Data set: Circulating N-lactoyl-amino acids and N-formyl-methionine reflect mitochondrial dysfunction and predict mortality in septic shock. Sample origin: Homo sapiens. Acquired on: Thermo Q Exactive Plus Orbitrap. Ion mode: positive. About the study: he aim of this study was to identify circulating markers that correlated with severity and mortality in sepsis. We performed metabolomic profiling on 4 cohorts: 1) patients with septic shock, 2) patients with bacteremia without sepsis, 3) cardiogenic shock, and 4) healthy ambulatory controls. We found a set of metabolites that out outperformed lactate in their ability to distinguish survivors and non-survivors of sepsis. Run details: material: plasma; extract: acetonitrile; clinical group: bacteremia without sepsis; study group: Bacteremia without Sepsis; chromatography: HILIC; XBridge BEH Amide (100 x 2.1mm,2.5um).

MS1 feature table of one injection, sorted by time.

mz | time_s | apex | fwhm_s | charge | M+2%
558.060 | 496 | 4.0e4 | 19 | - | -
275.038 | 496 | 4.0e4 | 32 | - | -
117.074 | 498 | 3.3e5 | 34 | 1 | -
144.102 | 498 | 3.1e5 | 13 | - | -
273.080 | 498 | 1.4e5 | 24 | - | -
492.114 | 498 | 8.3e4 | 25 | 1 | -
119.090 | 498 | 7.8e4 | 460 | - | -
536.078 | 498 | 5.8e4 | 20 | - | -
116.082 | 498 | 3.5e4 | 18 | - | -
514.096 | 499 | 9.6e4 | 27 | 1 | -
147.119 | 499 | 9.1e4 | 14 | - | -
297.041 | 499 | 6.4e4 | 24 | - | -
133.102 | 499 | 3.7e4 | 26 | - | -
209.129 | 499 | 3.4e4 | 10 | - | -
88.076 | 500 | 6.2e5 | 38 | - | -
169.061 | 500 | 5.0e4 | 18 | - | -
126.091 | 501 | 7.3e4 | 15 | - | -
143.118 | 501 | 5.6e4 | 18 | - | -
133.092 | 501 | 4.0e4 | 30 | - | -
164.921 | 503 | 5.4e4 | 42 | - | -
191.114 | 503 | 4.8e4 | 25 | - | -
116.075 | 503 | 3.8e4 | 34 | - | -
116.066 | 503 | 3.7e4 | 31 | - | -
135.101 | 503 | 3.6e4 | 42 | - | -
133.093 | 503 | 3.5e4 | 13 | - | -
185.128 | 503 | 3.4e4 | 13 | - | -
175.144 | 505 | 2.0e5 | 20 | - | -
163.108 | 507 | 3.8e4 | 35 | - | -
156.077 | 508 | 8.0e5 | 33 | - | -
234.918 | 508 | 4.1e4 | 206 | - | -
169.061 | 511 | 3.6e4 | 113 | - | -
130.123 | 512 | 4.6e4 | 16 | - | -
176.147 | 515 | 3.9e5 | 13 | - | -
175.138 | 515 | 3.6e4 | 11 | - | -
161.128 | 516 | 6.3e5 | 16 | - | -
128.954 | 517 | 9.4e5 | 14 | 1 | -
170.092 | 517 | 7.7e5 | 7 | - | -
168.946 | 517 | 5.5e4 | 205 | - | -
156.077 | 524 | 8.7e5 | 64 | - | -
170.092 | 524 | 7.2e5 | 72 | - | -
309.165 | 524 | 7.1e4 | 47 | - | -
298.187 | 528 | 4.7e5 | 13 | 1 | -
325.160 | 528 | 4.0e4 | 27 | - | -
128.953 | 533 | 7.2e5 | 12 | - | -
159.149 | 539 | 4.5e5 | 29 | 1 | -
471.976 | 539 | 6.3e4 | 68 | - | -
130.050 | 541 | 2.8e5 | 118 | 1 | -
324.001 | 541 | 8.2e4 | 64 | - | -
734.975 | 541 | 4.1e4 | 52 | - | -
128.954 | 547 | 6.9e5 | 14 | - | -
389.973 | 547 | 3.8e5 | 67 | 1 | -
344.014 | 547 | 1.4e5 | 65 | - | -
487.950 | 547 | 1.0e5 | 65 | - | -
383.965 | 547 | 9.9e4 | 64 | - | -
405.947 | 547 | 9.9e4 | 65 | - | -
712.993 | 547 | 5.0e4 | 43 | - | -
315.061 | 547 | 3.6e4 | 68 | - | -
465.968 | 549 | 1.1e5 | 73 | - | -
363.036 | 549 | 3.9e4 | 59 | - | -
509.933 | 552 | 4.9e4 | 68 | - | -
365.996 | 555 | 4.9e4 | 63 | - | -
367.991 | 556 | 7.3e5 | 68 | 1 | -
331.054 | 556 | 1.6e5 | 102 | - | -
302.020 | 556 | 1.1e5 | 68 | - | -
443.986 | 556 | 8.6e4 | 61 | - | -
445.969 | 556 | 3.7e4 | 60 | - | -
467.950 | 556 | 3.4e4 | 52 | - | -
128.954 | 565 | 7.5e5 | 14 | - | -
103.123 | 565 | 4.3e4 | 55 | - | -
154.061 | 565 | 4.1e4 | 22 | - | -
119.082 | 567 | 3.7e4 | 302 | - | -
154.061 | 573 | 3.5e4 | 11 | - | -
128.953 | 576 | 7.8e5 | 9 | - | -
128.953 | 580 | 7.8e5 | 9 | - | -
147.113 | 580 | 6.3e5 | 82 | - | -
156.077 | 588 | 5.9e5 | 118 | - | -
339.038 | 596 | 1.2e5 | 188 | - | -
107.967 | 596 | 3.8e4 | 177 | - | -
361.020 | 608 | 6.7e4 | 192 | - | -
242.907 | 609 | 6.8e4 | 206 | - | -
142.948 | 613 | 5.5e5 | 128 | - | -
128.953 | 614 | 8.2e5 | 57 | - | -
154.061 | 614 | 3.7e4 | 49 | - | -
142.948 | 637 | 5.6e5 | 21 | - | -
114.091 | 651 | 4.2e5 | 112 | - | -
114.066 | 653 | 2.6e5 | 17 | - | -
128.953 | 663 | 7.5e5 | 48 | - | -
116.071 | 663 | 4.6e5 | 204 | - | -
180.904 | 663 | 1.0e5 | 241 | - | -
175.119 | 670 | 5.1e5 | 70 | - | -
142.948 | 671 | 5.6e5 | 61 | - | -
236.899 | 671 | 4.9e4 | 184 | - | -
298.903 | 671 | 4.5e4 | 198 | - | -
114.066 | 678 | 2.6e5 | 12 | - | -
139.050 | 678 | 3.4e4 | 15 | - | -
114.066 | 690 | 2.4e5 | 5 | - | -
220.925 | 691 | 2.4e5 | 250 | - | -
128.953 | 694 | 5.8e5 | 70 | - | -
300.892 | 694 | 6.6e4 | 186 | - | -
158.922 | 694 | 6.4e4 | 302 | - | -
114.066 | 703 | 2.2e5 | 7 | - | -
88.076 | 709 | 6.4e5 | 290 | - | -
142.948 | 709 | 5.3e5 | 9 | - | -
114.066 | 709 | 2.4e5 | 8 | - | -
262.907 | 709 | 8.4e4 | 189 | - | -
340.884 | 709 | 4.4e4 | 177 | - | -
84.044 | 723 | 3.1e5 | 41 | - | -
89.035 | 723 | 9.0e4 | 415 | - | -
142.948 | 724 | 4.7e5 | 12 | - | -
114.066 | 729 | 2.2e5 | 9 | - | -
188.176 | 729 | 6.7e4 | 46 | - | -
84.044 | 758 | 3.6e5 | 33 | - | -
154.061 | 762 | 3.4e4 | 181 | - | -
118.086 | 765 | 9.0e5 | 25 | - | -
114.066 | 765 | 2.1e5 | 30 | - | -
214.032 | 765 | 9.4e4 | 184 | - | -
128.954 | 777 | 3.5e5 | 57 | - | -
118.069 | 777 | 4.3e4 | 485 | - | -
84.044 | 778 | 4.2e5 | 25 | - | -
209.073 | 778 | 4.2e4 | 99 | - | -
114.066 | 789 | 2.0e5 | 12 | - | -
127.075 | 789 | 3.6e4 | 19 | - | -
288.196 | 791 | 3.5e4 | 123 | - | -
203.053 | 793 | 1.6e5 | 107 | - | -
118.086 | 798 | 9.5e5 | 16 | - | -
84.044 | 798 | 4.6e5 | 16 | - | -
118.086 | 806 | 9.3e5 | 7 | - | -
114.066 | 806 | 2.0e5 | 11 | - | -
176.961 | 806 | 1.5e5 | 120 | - | -
215.016 | 807 | 2.0e5 | 143 | - | -
135.080 | 807 | 1.9e5 | 141 | - | -
198.943 | 807 | 1.5e5 | 108 | - | -
168.998 | 807 | 5.5e4 | 63 | - | -
124.039 | 809 | 1.2e5 | 303 | - | -
118.050 | 809 | 7.7e4 | 114 | - | -
368.999 | 809 | 7.3e4 | 143 | - | -
132.075 | 809 | 4.6e4 | 128 | - | -
84.044 | 810 | 4.8e5 | 11 | - | -
347.017 | 810 | 1.6e5 | 126 | 1 | -
122.060 | 810 | 6.9e4 | 127 | - | -
81.070 | 810 | 5.3e4 | 102 | - | -
131.118 | 813 | 6.8e4 | 219 | - | -
108.044 | 818 | 7.6e4 | 176 | - | -
276.921 | 819 | 4.1e4 | 182 | - | -
85.028 | 821 | 5.1e4 | 108 | - | -
127.039 | 824 | 4.1e4 | 98 | - | -
100.051 | 824 | 3.6e4 | 178 | - | -
159.113 | 830 | 6.7e4 | 283 | - | -
290.906 | 830 | 6.5e4 | 70 | - | -
145.050 | 830 | 5.4e4 | 95 | - | -
139.050 | 831 | 4.2e4 | 180 | - | -
115.075 | 831 | 3.4e4 | 95 | - | -
84.044 | 832 | 4.9e5 | 22 | 1 | -
263.056 | 832 | 1.2e5 | 135 | - | -
106.068 | 832 | 5.7e4 | 159 | - | -
188.092 | 832 | 3.7e4 | 309 | - | -
245.024 | 832 | 3.3e4 | 73 | - | -
224.965 | 834 | 8.0e4 | 65 | - | -
113.060 | 834 | 4.6e4 | 91 | - | -
128.045 | 834 | 3.4e4 | 163 | - | -
119.086 | 835 | 1.7e5 | 141 | 1 | -
155.974 | 835 | 1.2e5 | 37 | - | -
180.087 | 835 | 1.0e5 | 174 | - | -
195.088 | 835 | 5.9e4 | 188 | - | -
137.133 | 835 | 4.3e4 | 111 | - | -
127.075 | 835 | 4.1e4 | 63 | - | -
247.040 | 835 | 3.9e4 | 61 | - | -
142.061 | 835 | 3.7e4 | 469 | - | -
173.985 | 835 | 3.7e4 | 26 | - | -
79.021 | 835 | 3.6e4 | 132 | - | -
104.071 | 836 | 2.6e5 | 414 | - | -
126.055 | 836 | 1.3e5 | 193 | - | -
286.968 | 836 | 4.7e4 | 87 | - | -
99.044 | 836 | 4.2e4 | 123 | - | -
214.090 | 838 | 2.5e5 | 103 | - | -
161.024 | 838 | 1.9e5 | 66 | - | -
210.988 | 838 | 5.5e4 | 67 | - | -
297.022 | 838 | 3.7e4 | 98 | - | -
76.039 | 840 | 4.3e4 | 103 | - | -
208.991 | 842 | 7.7e5 | 75 | - | -
84.044 | 842 | 4.9e5 | 32 | - | -
254.975 | 842 | 2.3e5 | 71 | - | -
88.058 | 842 | 1.9e5 | 107 | - | -
274.932 | 842 | 1.1e5 | 66 | - | -
144.066 | 842 | 8.6e4 | 458 | - | -
209.990 | 842 | 7.7e4 | 74 | - | -
88.039 | 842 | 5.7e4 | 111 | - | -
263.038 | 842 | 5.2e4 | 92 | - | -
501.199 | 842 | 4.8e4 | 87 | - | -
316.979 | 842 | 4.6e4 | 69 | - | -
408.180 | 842 | 4.5e4 | 81 | - | -
101.060 | 842 | 4.1e4 | 102 | - | -
239.001 | 843 | 8.4e5 | 83 | - | -
174.973 | 843 | 6.4e4 | 65 | - | -
103.050 | 843 | 4.5e4 | 167 | - | -
90.055 | 844 | 1.0e5 | 215 | - | -
90.091 | 846 | 1.3e5 | 464 | - | -
430.162 | 846 | 9.1e4 | 150 | - | -
136.076 | 846 | 8.2e4 | 192 | - | -
317.942 | 846 | 4.4e4 | 29 | - | -
312.987 | 846 | 3.4e4 | 36 | - | -
318.939 | 847 | 1.6e5 | 36 | 1 | 10
313.983 | 847 | 1.3e5 | 57 | 1 | -
199.009 | 847 | 8.1e4 | 71 | - | -
240.000 | 847 | 8.0e4 | 74 | - | -
110.060 | 847 | 5.9e4 | 489 | - | -
317.172 | 847 | 5.9e4 | 11 | - | -
240.998 | 847 | 5.8e4 | 69 | - | -
295.190 | 848 | 1.1e5 | 7 | - | -
167.037 | 848 | 5.3e4 | 53 | - | -
250.988 | 848 | 4.7e4 | 25 | - | -
333.146 | 848 | 3.8e4 | 11 | - | -
231.066 | 850 | 2.2e5 | 62 | - | -
191.073 | 850 | 1.4e5 | 59 | - | -
189.058 | 850 | 1.3e5 | 50 | 1 | -
165.021 | 850 | 7.3e4 | 41 | - | -
409.200 | 850 | 3.6e4 | 49 | - | -
229.050 | 851 | 2.6e5 | 53 | 1 | -
382.200 | 851 | 4.0e4 | 96 | - | -
194.118 | 852 | 3.1e5 | 13 | 1 | -
134.118 | 852 | 1.2e5 | 18 | - | -
243.134 | 852 | 7.5e4 | 90 | - | -
172.097 | 852 | 6.3e4 | 91 | - | -
334.137 | 852 | 4.6e4 | 78 | - | -
338.163 | 852 | 4.1e4 | 58 | - | -
197.988 | 852 | 3.9e4 | 28 | - | -
346.131 | 852 | 3.8e4 | 82 | - | -
271.227 | 852 | 3.7e4 | 7 | - | -
155.070 | 854 | 7.5e4 | 76 | - | -
299.258 | 854 | 6.7e4 | 5 | - | -
185.081 | 854 | 5.9e4 | 13 | - | -
259.061 | 854 | 5.6e4 | 103 | - | -
261.077 | 854 | 5.4e4 | 117 | - | -
155.107 | 854 | 4.0e4 | 38 | - | -
223.045 | 854 | 3.7e4 | 71 | - | -
202.107 | 854 | 3.6e4 | 18 | - | -
172.133 | 855 | 1.0e5 | 9 | - | -
217.107 | 855 | 9.5e4 | 12 | - | -
109.101 | 855 | 5.4e4 | 18 | - | -
288.004 | 855 | 3.6e4 | 42 | - | -
154.061 | 855 | 3.6e4 | 70 | - | -
114.091 | 856 | 4.5e5 | 127 | - | -
122.071 | 856 | 1.6e5 | 13 | - | -
339.264 | 856 | 1.5e5 | 7 | 1 | -
200.165 | 856 | 7.4e4 | 8 | - | -
108.056 | 856 | 5.9e4 | 16 | - | -
95.086 | 856 | 5.3e4 | 111 | - | -
186.149 | 856 | 5.0e4 | 8 | - | -
223.063 | 856 | 4.4e4 | 9 | - | -
192.088 | 856 | 3.9e4 | 13 | - | -
120.056 | 858 | 2.1e5 | 16 | - | -
316.188 | 858 | 1.5e5 | 8 | 1 | -
327.008 | 858 | 1.3e5 | 9 | - | -
329.005 | 858 | 1.2e5 | 8 | - | -
214.180 | 858 | 8.0e4 | 8 | - | -
143.118 | 858 | 7.4e4 | 12 | - | -
137.071 | 858 | 7.2e4 | 18 | - | -
220.133 | 858 | 5.6e4 | 8 | - | -
173.082 | 858 | 5.5e4 | 11 | - | -
294.206 | 858 | 5.3e4 | 7 | - | -
399.250 | 858 | 5.3e4 | 9 | - | -
149.082 | 858 | 5.2e4 | 14 | - | -
163.075 | 858 | 5.1e4 | 9 | - | -
332.162 | 858 | 4.4e4 | 8 | - | -
199.169 | 858 | 4.4e4 | 18 | - | -
135.067 | 858 | 3.9e4 | 20 | - | -
331.002 | 858 | 3.8e4 | 8 | - | -
98.984 | 858 | 3.7e4 | 9 | - | -
161.096 | 858 | 3.3e4 | 11 | - | -
228.196 | 859 | 1.8e5 | 9 | 1 | -
174.077 | 859 | 7.5e4 | 12 | - | -
158.154 | 859 | 4.1e4 | 11 | - | -
227.175 | 859 | 3.4e4 | 13 | - | -
279.159 | 860 | 1.4e5 | 12 | 1 | -
134.071 | 860 | 1.0e5 | 17 | - | -
432.238 | 860 | 6.3e4 | 8 | - | -
473.264 | 860 | 4.2e4 | 9 | - | -
179.118 | 860 | 3.7e4 | 12 | - | -
148.087 | 860 | 3.5e4 | 17 | - | -
290.269 | 861 | 5.6e5 | 9 | 1 | -
149.023 | 861 | 4.0e5 | 13 | 1 | -
313.143 | 861 | 3.5e5 | 16 | 1 | -
91.054 | 861 | 1.8e5 | 24 | - | -
205.086 | 861 | 1.2e5 | 12 | - | -
415.211 | 861 | 1.0e5 | 9 | 1 | -
288.253 | 861 | 8.5e4 | 11 | - | -
262.238 | 861 | 8.4e4 | 9 | - | -
258.243 | 861 | 5.3e4 | 9 | - | -
318.300 | 861 | 5.2e4 | 9 | - | -
358.201 | 861 | 4.1e4 | 9 | - | -
256.263 | 863 | 6.8e4 | 9 | - | -
228.232 | 863 | 5.0e4 | 45 | - | -
282.279 | 864 | 6.3e4 | 9 | - | -
118.086 | 865 | 7.4e5 | 20 | - | -
758.569 | 865 | 8.0e4 | 9 | 1 | -
125.107 | 867 | 1.3e5 | 9 | - | -
782.569 | 867 | 3.3e4 | 8 | - | -
111.092 | 868 | 1.3e5 | 51 | - | -
142.123 | 868 | 9.6e4 | 22 | - | -
122.096 | 869 | 7.2e5 | 8 | 1 | -
188.176 | 869 | 2.0e5 | 47 | - | -
281.048 | 869 | 1.4e5 | 83 | - | -
258.279 | 869 | 9.3e4 | 11 | 1 | -
156.138 | 869 | 4.1e4 | 17 | - | -
218.936 | 869 | 4.0e4 | 66 | - | -
172.170 | 869 | 3.6e4 | 8 | - | -
339.038 | 871 | 1.1e5 | 51 | - | -
115.123 | 871 | 4.3e4 | 45 | - | -
353.027 | 872 | 4.3e4 | 47 | - | -
302.940 | 872 | 3.5e4 | 50 | - | -
274.274 | 873 | 5.8e4 | 8 | - | -
278.903 | 873 | 5.4e4 | 66 | - | -
361.020 | 873 | 4.8e4 | 37 | - | -
242.973 | 873 | 3.4e4 | 39 | - | -
246.243 | 875 | 1.5e5 | 8 | 1 | -
400.887 | 875 | 5.4e4 | 70 | - | -
337.049 | 876 | 5.9e4 | 36 | - | -
218.212 | 877 | 3.5e4 | 8 | - | -
139.123 | 879 | 8.3e4 | 20 | - | -
304.300 | 881 | 1.9e5 | 9 | 1 | -
346.310 | 881 | 8.5e4 | 9 | 1 | -
348.326 | 883 | 1.1e5 | 8 | 1 | -
219.174 | 883 | 4.2e4 | 7 | - | -
304.899 | 884 | 4.6e4 | 68 | - | -
242.284 | 884 | 3.5e4 | 7 | - | -
332.331 | 884 | 3.5e4 | 12 | - | -
194.102 | 884 | 3.4e4 | 61 | - | -
118.086 | 885 | 6.9e5 | 9 | - | -
114.091 | 885 | 4.5e5 | 9 | - | -
230.248 | 885 | 3.2e5 | 8 | 1 | -
315.068 | 885 | 1.1e5 | 39 | - | -
330.098 | 885 | 6.0e4 | 80 | - | -
270.279 | 885 | 4.9e4 | 7 | - | -
457.161 | 885 | 3.7e4 | 83 | - | -
317.056 | 887 | 2.9e5 | 57 | - | -
359.124 | 887 | 2.1e5 | 76 | 1 | -
386.124 | 887 | 9.0e4 | 65 | - | -
289.071 | 887 | 8.6e4 | 83 | - | -
396.916 | 887 | 7.4e4 | 57 | 1 | -
288.087 | 887 | 6.5e4 | 62 | - | -
364.142 | 887 | 6.3e4 | 90 | - | -
310.132 | 887 | 4.2e4 | 80 | - | -
278.106 | 887 | 4.2e4 | 55 | - | -
272.295 | 887 | 3.6e4 | 7 | - | -
202.217 | 888 | 1.3e5 | 8 | - | -
224.095 | 888 | 7.9e4 | 55 | - | -
375.098 | 888 | 4.5e4 | 79 | - | -
174.185 | 889 | 3.6e4 | 10 | - | -
337.142 | 890 | 1.7e5 | 131 | - | -
391.961 | 890 | 7.1e4 | 49 | 1 | 16
266.106 | 890 | 6.6e4 | 94 | - | -
312.155 | 890 | 4.3e4 | 47 | - | -
75.055 | 892 | 4.9e5 | 442 | - | -
275.095 | 892 | 5.6e4 | 78 | - | -
191.154 | 896 | 1.3e5 | 16 | - | -
302.983 | 896 | 3.5e4 | 58 | - | -
165.139 | 898 | 6.7e4 | 10 | - | -
177.139 | 901 | 1.7e5 | 11 | 1 | -
322.910 | 901 | 7.2e4 | 71 | - | -
265.116 | 901 | 4.7e4 | 46 | - | -
185.165 | 901 | 3.7e4 | 7 | - | -
137.107 | 902 | 2.7e5 | 12 | 1 | -
120.081 | 902 | 2.6e5 | 11 | 1 | -
110.071 | 902 | 2.3e5 | 68 | - | -
136.062 | 902 | 9.6e4 | 521 | - | -
382.877 | 902 | 3.9e4 | 65 | - | -
118.123 | 904 | 4.3e5 | 441 | - | -
74.096 | 904 | 3.5e5 | 431 | - | -
144.982 | 904 | 1.7e5 | 78 | - | -
518.901 | 904 | 3.7e4 | 42 | - | -
114.091 | 905 | 4.7e5 | 16 | - | -
346.946 | 905 | 3.6e4 | 59 | - | -
136.112 | 908 | 4.0e4 | 8 | - | -
360.985 | 913 | 5.5e4 | 59 | - | -
700.627 | 914 | 7.9e4 | 20 | 1 | -
513.945 | 915 | 3.9e4 | 38 | 1 | -
146.980 | 917 | 7.3e4 | 79 | - | -
104.107 | 921 | 9.2e4 | 15 | - | -
415.211 | 921 | 3.4e4 | 26 | 1 | -
100.112 | 925 | 4.3e5 | 38 | - | -
71.060 | 927 | 4.1e5 | 4 | - | -
117.066 | 929 | 6.4e5 | 4 | - | -
138.102 | 929 | 6.0e5 | 5 | - | -
100.051 | 929 | 5.4e5 | 5 | - | -
109.076 | 929 | 3.7e5 | 5 | - | -
